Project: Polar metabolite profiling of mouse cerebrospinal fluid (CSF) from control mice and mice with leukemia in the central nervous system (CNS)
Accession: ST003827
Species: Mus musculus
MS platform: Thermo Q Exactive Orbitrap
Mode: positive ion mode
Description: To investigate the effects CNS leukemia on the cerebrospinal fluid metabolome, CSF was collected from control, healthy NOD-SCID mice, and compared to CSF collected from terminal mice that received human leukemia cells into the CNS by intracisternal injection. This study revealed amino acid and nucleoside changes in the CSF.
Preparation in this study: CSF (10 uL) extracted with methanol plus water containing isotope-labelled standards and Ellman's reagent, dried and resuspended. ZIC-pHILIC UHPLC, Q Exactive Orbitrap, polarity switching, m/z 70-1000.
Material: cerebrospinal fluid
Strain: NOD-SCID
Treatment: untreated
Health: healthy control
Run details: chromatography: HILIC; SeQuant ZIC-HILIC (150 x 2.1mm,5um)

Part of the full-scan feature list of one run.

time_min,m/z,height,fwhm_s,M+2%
2.70,227.055,8.4e5,14,-
2.70,194.084,3.3e5,58,-
2.70,258.070,2.9e5,10,-
2.70,397.154,2.8e5,24,-
2.70,400.122,2.3e5,10,-
2.73,182.081,1.9e6,56,-
2.73,161.071,3.5e5,29,-
2.73,168.113,3.0e5,22,-
2.73,280.019,2.9e5,10,-
2.73,208.016,2.7e5,14,-
2.75,213.123,9.7e5,30,-
2.75,256.073,7.6e5,21,-
2.75,253.081,6.8e5,21,-
2.75,166.049,6.5e5,32,-
2.75,202.107,4.9e5,42,-
2.75,194.117,4.3e5,64,-
2.75,206.138,3.0e5,14,-
2.75,322.102,2.3e5,26,-
2.75,291.096,1.8e5,10,-
2.78,182.044,7.0e5,27,-
2.78,152.082,5.0e5,26,-
2.78,174.112,4.9e5,24,-
2.78,170.044,4.7e5,22,-
2.78,196.154,4.0e5,16,-
2.78,210.196,4.0e5,73,-
2.78,327.137,3.9e5,34,-
2.78,270.116,3.3e5,18,-
2.78,255.049,2.9e5,10,-
2.81,100.075,2.2e6,22,-
2.81,133.076,1.0e6,29,-
2.81,140.034,9.5e5,18,-
2.81,205.097,5.1e5,16,-
2.81,293.156,3.1e5,32,-
2.81,273.253,1.7e5,18,-
2.83,150.102,9.9e5,22,-
2.83,268.128,7.8e5,38,-
2.83,131.081,7.4e5,18,-
2.83,250.091,5.3e5,19,-
2.83,300.107,4.7e5,14,-
2.83,291.140,3.3e5,24,-
2.83,304.138,3.0e5,24,-
2.86,244.081,1.1e6,46,-
2.86,182.092,8.7e5,22,-
2.86,179.081,8.5e5,42,-
2.86,124.063,7.7e5,43,-
2.86,154.097,7.6e5,22,-
2.86,268.960,6.9e5,27,-
2.86,154.086,6.5e5,22,-
2.86,155.073,5.0e5,19,-
2.86,185.128,3.1e5,35,-
2.86,163.050,2.3e5,21,-
2.86,284.095,2.2e5,13,-
2.89,96.044,9.3e5,13,-
2.89,211.107,7.7e5,30,-
2.89,234.206,5.1e5,27,-
2.89,299.086,4.4e5,22,-
2.89,261.130,3.1e5,29,-
2.89,294.136,2.0e5,24,-
2.89,188.055,1.9e5,18,-
2.91,277.139,4.1e5,14,-
2.91,110.071,2.3e5,14,-
2.91,362.143,2.2e5,6,-
2.94,122.060,3.0e5,37,-
2.94,183.084,2.5e5,38,-
2.94,166.086,2.2e5,18,-
2.94,124.112,1.9e5,18,-
2.97,210.076,2.2e6,18,-
2.97,128.051,1.8e6,10,-
2.97,138.055,1.5e6,34,-
2.97,431.035,1.3e6,42,-
2.97,160.042,8.6e5,14,-
2.97,107.060,8.5e5,21,-
2.97,112.112,6.5e5,64,-
2.97,341.125,6.1e5,22,-
2.97,172.096,5.6e5,37,-
2.97,127.055,5.6e5,13,-
2.97,568.991,5.5e5,22,-
2.97,143.045,5.5e5,19,-
2.97,327.118,5.1e5,45,-
2.97,180.076,4.6e5,21,-
2.97,125.034,4.1e5,16,-
2.97,198.112,4.0e5,32,-
2.97,157.133,4.0e5,72,-
2.97,313.122,3.8e5,30,-
2.97,155.030,3.8e5,10,-
2.97,218.175,3.6e5,26,-
2.97,208.154,3.3e5,14,-
2.97,264.114,3.2e5,10,-
2.97,157.049,3.0e5,22,-
2.97,230.138,2.9e5,29,-
2.97,315.138,2.7e5,27,-
2.97,255.133,2.5e5,14,-
2.97,178.107,2.4e5,10,-
2.97,325.055,2.1e5,13,-
2.99,267.097,2.4e6,26,-
2.99,209.092,2.3e6,26,-
2.99,196.060,2.2e6,27,30
2.99,227.066,2.2e6,21,-
2.99,294.053,1.9e6,57,-
2.99,366.074,1.7e6,30,-
